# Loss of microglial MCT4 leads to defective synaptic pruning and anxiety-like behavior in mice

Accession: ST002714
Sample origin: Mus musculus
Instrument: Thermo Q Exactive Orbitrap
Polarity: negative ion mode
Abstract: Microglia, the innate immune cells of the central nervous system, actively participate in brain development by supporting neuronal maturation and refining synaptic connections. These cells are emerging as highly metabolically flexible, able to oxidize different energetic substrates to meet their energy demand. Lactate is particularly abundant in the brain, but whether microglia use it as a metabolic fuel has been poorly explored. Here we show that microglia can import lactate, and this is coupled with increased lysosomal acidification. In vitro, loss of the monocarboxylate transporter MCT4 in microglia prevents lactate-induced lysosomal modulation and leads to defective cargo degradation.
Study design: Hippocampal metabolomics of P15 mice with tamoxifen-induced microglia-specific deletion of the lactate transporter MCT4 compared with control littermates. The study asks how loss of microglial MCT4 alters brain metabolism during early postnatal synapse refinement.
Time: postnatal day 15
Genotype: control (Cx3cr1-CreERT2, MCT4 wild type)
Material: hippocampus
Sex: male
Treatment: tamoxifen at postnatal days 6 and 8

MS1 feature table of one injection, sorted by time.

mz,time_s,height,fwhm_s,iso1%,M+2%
189.039,35,9.1e4,1,-,-
153.867,35,8.6e4,1,-,-
98.965,35,8.0e4,2,-,-
142.015,35,7.7e4,2,-,-
294.029,35,7.7e4,1,25,-
116.034,35,7.5e4,2,-,-
122.984,35,6.9e4,2,-,-
379.007,35,5.6e4,1,-,-
239.937,35,5.2e4,3,-,-
163.839,35,5.0e4,2,-,-
357.947,35,4.8e4,2,-,-
587.119,35,4.8e4,2,-,-
426.035,35,4.5e4,2,-,-
242.991,35,4.4e4,2,-,-
99.007,35,4.4e4,2,-,-
183.970,35,4.4e4,2,-,-
179.055,35,4.2e4,2,-,-
206.001,35,4.0e4,2,-,-
100.002,35,3.9e4,3,-,-
247.013,35,3.2e4,3,-,-
154.026,35,3.0e4,1,-,-
400.041,35,2.9e4,2,-,-
261.986,35,2.7e4,2,-,-
94.923,35,2.2e4,3,-,-
493.108,35,9.7e4,1,-,-
421.054,35,7.5e4,2,-,-
694.101,35,7.2e4,2,-,-
489.142,35,7.2e4,2,-,-
134.045,35,6.6e4,2,-,-
613.160,35,5.0e4,1,-,-
542.009,35,4.0e4,2,-,-
141.007,35,3.4e4,2,-,-
217.082,35,3.4e4,2,-,-
315.096,35,3.1e4,2,-,-
274.024,35,2.5e4,3,-,-
281.068,35,5.7e4,2,-,-
529.121,35,4.2e4,1,-,-
309.046,35,4.0e4,3,-,-
84.027,35,2.3e4,8,-,-
328.058,36,7.8e4,3,-,-
